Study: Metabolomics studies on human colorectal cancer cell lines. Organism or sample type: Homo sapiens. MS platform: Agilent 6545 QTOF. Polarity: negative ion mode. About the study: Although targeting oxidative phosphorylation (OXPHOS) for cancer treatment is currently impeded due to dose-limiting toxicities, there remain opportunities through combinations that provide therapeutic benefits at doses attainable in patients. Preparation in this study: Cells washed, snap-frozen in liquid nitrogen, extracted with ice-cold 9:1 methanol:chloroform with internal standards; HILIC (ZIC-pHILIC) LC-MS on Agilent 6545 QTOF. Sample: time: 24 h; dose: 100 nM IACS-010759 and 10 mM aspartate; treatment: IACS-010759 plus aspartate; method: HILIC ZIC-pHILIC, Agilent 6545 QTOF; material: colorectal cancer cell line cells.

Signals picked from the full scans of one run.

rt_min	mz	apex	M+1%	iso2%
24.74	86.011	1.9e3	-	-
24.76	326.031	2.9e3	-	-
24.77	314.885	2.2e3	-	-
24.77	390.889	2.1e3	-	-
24.78	352.097	2.3e3	-	-
24.78	197.973	2.2e3	-	-
24.78	257.924	2.2e3	-	-
24.78	159.908	2.2e3	-	-
24.81	232.929	8.9e3	-	-
24.81	436.110	2.7e3	-	-
24.81	426.076	2.1e3	58	-
24.85	486.901	4.9e3	-	-
24.85	273.903	4.2e3	-	-
24.86	347.103	2.0e3	-	-
24.87	188.998	2.2e3	-	-
24.90	436.109	3.5e3	-	-
24.90	603.988	2.2e3	-	-
24.90	376.857	2.1e3	-	-
24.90	78.978	2.0e3	-	-
24.91	198.968	7.6e3	-	-
24.91	314.884	1.9e3	-	-
24.99	352.097	2.1e3	-	-
24.99	640.831	2.0e3	-	-
24.99	189.031	1.9e3	-	-
25.01	466.892	3.8e3	-	-
25.01	302.932	2.0e3	-	-
25.02	174.971	2.4e3	-	-
25.02	426.102	1.9e3	-	-
25.03	242.978	2.4e3	-	-
25.05	344.062	2.2e3	-	-
25.06	544.844	2.4e3	-	-
25.06	122.983	1.9e3	-	-
25.08	249.993	8.1e3	-	-
25.09	314.886	2.1e3	-	-
25.11	224.020	2.1e3	-	-
25.11	245.917	2.1e3	-	-
25.12	145.098	5.5e3	-	-
25.12	120.973	5.3e3	-	-
25.12	120.988	4.1e3	-	-
25.12	208.044	2.0e3	-	-
25.12	156.949	2.0e3	-	-
25.13	310.935	3.0e3	-	-
25.13	139.001	2.1e3	-	-
25.15	196.922	4.9e3	-	-
25.15	145.113	2.6e3	-	-
25.17	418.098	2.2e3	-	-
25.18	329.092	2.4e3	-	-
25.21	197.973	1.9e3	-	-
25.22	417.095	7.7e3	-	-
25.23	197.958	3.0e3	-	-
25.24	232.925	6.6e3	-	-
25.24	391.092	2.0e3	-	-
25.26	208.042	2.1e3	-	-
25.26	302.931	2.0e3	-	-
25.27	259.921	2.3e3	-	-
25.28	253.015	3.6e3	-	-
25.28	310.934	2.7e3	-	-
25.29	390.911	2.1e3	-	-
25.31	232.930	6.6e3	-	-
25.31	241.964	2.4e3	-	-
25.32	232.941	5.0e3	-	-
25.32	189.032	2.5e3	-	-
25.36	510.901	2.5e3	-	-
25.38	302.931	2.1e3	-	-
25.39	198.968	7.8e3	-	-
25.39	409.922	3.0e3	-	-
25.40	178.907	2.2e3	-	-
25.41	174.956	2.9e3	-	-
25.43	273.903	2.8e3	-	-
25.44	224.020	2.1e3	-	-
25.45	232.931	7.2e3	-	-
25.45	486.900	6.8e3	-	-
25.46	330.943	2.1e3	-	-
25.50	329.946	2.2e3	-	-
25.52	197.958	2.9e3	-	-
25.52	238.127	2.0e3	-	-
25.53	417.095	7.6e3	-	-
25.55	370.884	2.7e3	-	-
25.56	250.947	5.7e3	-	-
25.56	342.024	2.3e3	-	-
25.56	208.042	2.1e3	-	-
25.61	196.907	6.9e3	-	-
25.61	466.892	4.6e3	-	-
25.61	510.900	3.0e3	-	-
25.63	254.919	1.9e3	-	-
25.68	197.964	2.9e3	-	-
25.68	177.895	2.3e3	-	-
25.71	232.931	6.3e3	-	-
25.71	258.940	3.8e3	-	-
25.72	196.909	5.7e3	-	-
25.73	344.062	2.4e3	-	-
25.73	78.978	2.3e3	-	-
25.74	426.077	2.6e3	-	-
25.75	257.925	2.8e3	-	-
25.75	451.077	2.4e3	-	-
25.77	208.042	2.4e3	-	-
25.77	156.945	2.4e3	-	-
25.79	466.893	5.3e3	-	-
25.79	242.979	2.1e3	-	-
25.80	232.930	5.7e3	-	-
25.80	191.036	5.0e3	-	-
25.80	177.899	2.5e3	-	-
25.81	198.968	7.3e3	-	-
25.83	468.866	2.5e3	-	-
25.84	273.885	4.5e3	-	-
25.84	335.037	1.9e3	-	-
25.89	329.924	4.0e3	-	-
25.89	199.955	2.1e3	-	-
25.90	111.009	2.2e3	-	-
25.91	469.947	1.9e3	-	-
25.92	177.897	2.0e3	-	-
25.93	268.009	2.7e3	-	-
25.94	232.927	6.9e3	-	-
25.94	314.886	2.2e3	-	-
25.94	197.973	2.0e3	-	-
25.95	250.966	3.5e3	-	-
25.97	310.934	3.3e3	-	-
25.97	409.922	3.2e3	-	-
25.97	640.860	2.2e3	-	-
25.98	510.901	4.0e3	-	-
25.98	294.992	2.1e3	-	-
25.98	156.908	2.0e3	-	-
25.99	335.042	2.2e3	-	-
25.99	329.946	2.1e3	-	-
25.99	544.870	2.0e3	-	-
26.00	389.914	3.0e3	-	-
26.02	197.964	2.9e3	-	-
26.02	302.930	2.1e3	-	-
26.05	509.878	2.5e3	-	-
26.06	330.923	4.0e3	-	-
26.06	512.874	2.3e3	-	-
26.10	492.863	2.9e3	-	-
26.10	344.062	2.4e3	-	-
26.11	310.935	3.4e3	-	-
26.15	510.875	7.9e3	-	-
26.15	258.940	4.5e3	-	-
26.15	273.888	2.9e3	-	-
26.15	178.910	2.0e3	-	-
26.17	487.902	2.9e3	-	-
26.20	197.958	3.3e3	-	-
26.21	197.973	2.4e3	-	-
26.23	173.104	4.0e3	-	-
26.23	426.078	3.4e3	-	-
26.23	335.042	2.4e3	-	-
26.24	273.885	2.8e3	-	-
26.24	118.919	2.1e3	-	-
26.24	273.903	2.0e3	-	-
26.25	389.891	6.6e3	-	-
26.25	432.897	2.3e3	-	-
26.25	173.120	2.1e3	-	-
26.25	257.928	1.9e3	-	-
26.26	251.030	2.5e3	-	-
26.27	411.112	4.2e3	26	-
26.27	391.092	2.1e3	-	-
26.28	466.893	6.9e3	-	-
26.28	544.870	3.0e3	-	-
26.28	511.875	2.9e3	-	-
26.29	347.103	2.7e3	-	-
26.29	156.945	1.9e3	-	-
26.29	139.004	1.9e3	-	-
26.30	302.932	2.3e3	-	-
26.32	121.029	3.2e3	-	-
26.32	241.965	2.7e3	-	-
26.32	173.974	2.6e3	-	-
26.32	418.098	2.5e3	-	-
26.32	121.043	2.2e3	-	-
26.32	334.544	2.1e3	-	-
26.33	389.914	3.0e3	-	-
26.33	336.920	2.8e3	-	-
26.34	274.913	3.2e3	-	-
26.35	208.042	3.2e3	-	-
26.36	233.927	2.2e3	-	-
26.36	468.890	1.9e3	-	-
26.37	96.960	8.8e3	-	-
26.37	232.942	5.6e3	-	-
26.37	238.978	2.3e3	-	-
26.37	603.986	2.1e3	-	-
26.37	545.844	1.9e3	-	-
26.38	335.038	2.6e3	-	-
26.38	667.828	2.6e3	-	-
26.39	587.855	3.3e3	-	-
26.39	467.892	2.3e3	-	-
26.39	78.978	2.3e3	-	-
26.42	436.109	4.7e3	-	-
26.43	253.018	7.0e3	-	-
26.46	589.852	4.7e3	-	-
26.47	249.995	4.4e3	-	-
26.48	302.930	2.2e3	-	-
26.48	174.971	1.9e3	-	-
26.50	487.901	2.8e3	-	-
26.51	232.941	5.9e3	-	-
26.51	590.851	4.1e3	-	-
26.52	648.818	3.2e3	-	-
26.53	938.002	2.6e3	-	-
26.54	510.901	3.8e3	-	-
26.54	570.868	2.3e3	-	-
26.60	197.958	3.2e3	-	-
26.61	196.905	2.6e3	-	-
26.61	233.924	2.5e3	-	-
26.61	468.890	2.3e3	-	-
26.61	606.861	2.1e3	38	-
26.62	389.913	3.3e3	-	-
26.62	139.003	1.9e3	-	-
26.63	335.034	2.8e3	-	-
26.63	418.099	2.4e3	-	-
26.64	466.893	7.5e3	-	-
26.64	197.973	2.3e3	-	-
26.65	189.048	2.2e3	-	-
26.68	413.102	2.2e3	-	-
26.68	174.971	2.0e3	-	-
26.69	242.979	2.3e3	-	-
26.71	469.943	2.4e3	-	-
26.71	196.909	2.3e3	-	-
26.73	249.995	3.3e3	-	-
26.73	451.077	2.4e3	-	-
26.73	603.986	2.4e3	-	-
26.74	252.998	5.5e3	-	-
26.74	273.887	1.9e3	-	-
26.76	326.032	2.8e3	-	-
26.77	413.099	2.0e3	-	-
26.78	335.041	3.4e3	-	-
26.79	437.089	2.3e3	-	-
26.80	272.885	5.5e3	-	-
26.80	436.109	4.9e3	-	-
26.81	257.925	2.8e3	-	-
26.81	273.884	2.2e3	-	-
26.83	78.978	1.9e3	-	-
26.85	510.901	3.5e3	36	-
26.85	199.955	1.9e3	-	-
26.87	668.827	2.3e3	-	-
26.87	985.033	2.0e3	-	-
26.88	336.920	2.5e3	-	-
26.92	303.544	2.1e3	-	-
26.95	165.018	4.0e3	-	-
26.95	174.957	3.0e3	-	-
26.95	196.909	2.2e3	-	-
26.95	326.052	1.9e3	-	-
26.96	488.876	3.5e3	-	-
26.96	249.994	3.4e3	-	-
26.96	178.910	1.9e3	-	-
26.98	198.969	7.2e3	-	-
26.98	390.911	2.6e3	-	-
26.99	570.841	4.0e3	-	-
26.99	197.958	3.5e3	-	-
26.99	426.578	2.5e3	-	-
26.99	251.048	2.0e3	-	-
27.00	238.146	2.5e3	-	-
27.00	302.928	2.4e3	-	-
27.04	197.973	2.3e3	-	-
27.05	312.548	1.9e3	-	-
27.06	466.892	7.4e3	-	-
27.08	434.122	2.3e3	-	-
27.09	544.871	3.0e3	-	-
27.09	330.923	2.7e3	-	-
27.09	412.113	2.3e3	-	-
27.10	487.878	5.5e3	-	-
27.13	373.082	2.7e3	-	-
27.17	174.959	2.6e3	-	-
27.18	241.964	2.3e3	-	-
27.18	426.101	2.3e3	-	-
27.18	233.039	2.1e3	-	-
27.18	174.971	2.1e3	-	-
27.19	666.830	5.5e3	-	-
27.19	249.994	3.4e3	-	-
27.19	165.037	2.8e3	-	-
27.19	326.036	2.8e3	-	-
27.21	390.890	5.2e3	-	-
27.21	337.900	1.8e3	-	-
27.22	196.909	2.5e3	-	-
27.22	571.840	2.3e3	-	-
27.23	467.868	5.0e3	-	-
27.23	156.951	2.1e3	-	-
27.24	564.855	9.0e3	-	-
27.24	468.867	3.9e3	-	-
27.24	603.986	2.1e3	-	-
27.25	196.904	2.0e3	-	-
27.26	250.966	2.3e3	-	-
27.26	566.847	2.0e3	-	-
27.27	199.956	2.0e3	-	-
27.31	164.051	4.5e3	-	-
27.31	622.821	2.3e3	-	-
27.32	410.923	2.1e3	-	-
27.33	437.088	2.5e3	-	-
27.34	434.098	5.9e3	-	-
27.34	197.962	3.3e3	-	-
27.34	426.100	2.3e3	-	-
27.34	330.923	2.2e3	-	-
27.35	335.040	3.2e3	-	-
27.35	412.114	2.9e3	-	-
27.35	545.844	2.3e3	-	-
27.36	347.103	3.4e3	-	-
27.36	726.794	1.9e3	-	-
27.39	156.949	2.4e3	-	-
27.40	344.041	6.7e3	-	-
27.40	544.871	3.5e3	-	-
27.40	174.971	2.7e3	-	-
27.41	409.901	8.3e3	-	-
27.41	418.076	4.7e3	28	-
27.41	189.031	4.5e3	-	-
27.41	451.077	2.5e3	-	-
27.41	189.048	2.3e3	-	-
27.42	334.859	2.1e3	-	-
27.42	546.843	2.0e3	-	-
27.42	338.896	1.9e3	-	-
27.43	235.007	1.9e3	-	-
27.43	334.564	1.9e3	-	-
27.44	467.892	2.0e3	-	-
27.45	208.025	6.0e3	-	-
27.45	389.913	3.3e3	-	-
27.45	418.099	2.7e3	-	-
27.47	164.035	8.5e3	-	-
27.47	640.859	3.9e3	40	-
27.47	641.832	3.2e3	-	-
27.48	642.831	3.0e3	-	-
27.48	196.904	2.9e3	-	-
27.48	414.876	2.3e3	-	-
27.49	293.898	1.9e3	-	-
27.52	640.833	7.9e3	-	-
27.53	410.900	3.9e3	-	-
27.53	344.062	3.4e3	-	-
27.53	272.903	3.0e3	-	-
27.53	208.044	2.8e3	-	-
27.53	391.116	2.1e3	-	-
27.54	544.845	6.1e3	-	-
27.54	565.853	2.6e3	-	-
27.56	224.020	2.1e3	-	-
27.57	198.970	6.6e3	-	-
27.57	197.961	3.2e3	-	-
27.57	293.893	2.5e3	-	-
27.57	352.867	2.3e3	-	-
27.58	189.047	2.6e3	-	-
27.61	326.032	3.7e3	-	-
27.61	147.029	2.3e3	-	-
27.61	337.901	2.1e3	-	-
27.62	588.879	3.4e3	-	-
27.62	251.031	3.4e3	-	-
27.62	487.902	2.5e3	-	-
27.62	474.867	2.0e3	-	-
27.63	240.142	3.0e3	-	-
27.63	312.548	2.1e3	-	-
27.63	362.056	1.9e3	-	-
27.65	197.974	2.2e3	-	-
27.66	274.891	5.2e3	-	-
27.66	370.881	3.8e3	-	-
27.66	544.870	2.9e3	-	-
27.66	718.809	2.6e3	-	-
27.66	603.986	2.3e3	-	-
27.67	414.875	3.2e3	-	-
27.67	352.865	2.4e3	-	-
27.67	302.929	2.1e3	-	-
27.68	434.122	2.4e3	-	-
27.68	334.565	2.2e3	-	-
27.70	474.842	3.6e3	-	-
27.70	196.907	2.8e3	-	-
27.70	165.037	2.4e3	-	-
27.71	396.887	2.4e3	-	-
27.71	376.030	1.9e3	-	-
27.72	436.109	5.7e3	-	-
27.72	396.865	4.6e3	-	-
27.72	391.093	2.7e3	-	-
27.75	336.919	4.5e3	-	-
27.76	238.146	4.9e3	-	-
27.78	288.948	4.7e3	-	-
27.79	412.091	6.7e3	-	-
27.79	233.020	5.1e3	-	-
27.79	334.544	3.5e3	-	-
27.79	294.895	3.3e3	-	-
27.79	335.042	3.1e3	46	-
27.79	326.036	2.9e3	32	-
27.79	325.538	2.0e3	-	-
27.80	426.079	4.5e3	-	-
27.80	306.076	4.0e3	-	-
27.80	426.100	2.5e3	-	-
27.80	347.125	1.9e3	-	-
27.81	344.062	3.3e3	-	-
27.83	352.880	2.0e3	-	-
27.85	198.970	6.4e3	-	-
27.85	413.098	3.5e3	-	-
27.87	238.127	7.6e3	-	-
27.88	489.066	5.1e3	-	-
27.88	188.093	3.9e3	-	-
27.88	303.544	2.7e3	-	-
27.88	242.103	2.3e3	-	-
27.88	188.109	1.9e3	-	-
27.89	233.039	2.9e3	-	-
27.89	489.090	2.3e3	-	-
27.90	640.860	2.3e3	-	-
27.90	242.979	1.9e3	-	-
27.93	412.113	3.3e3	-	-
27.93	293.910	2.3e3	-	-
27.94	251.031	2.1e3	-	-
27.95	466.892	3.6e3	-	-
27.96	326.036	2.8e3	-	-
27.96	78.978	2.4e3	-	-
27.96	161.045	2.0e3	-	-
27.97	240.160	3.8e3	-	-
27.97	128.035	2.7e3	-	-
27.97	366.926	2.2e3	-	-
27.97	490.067	2.0e3	-	-
27.98	120.053	5.1e3	-	-
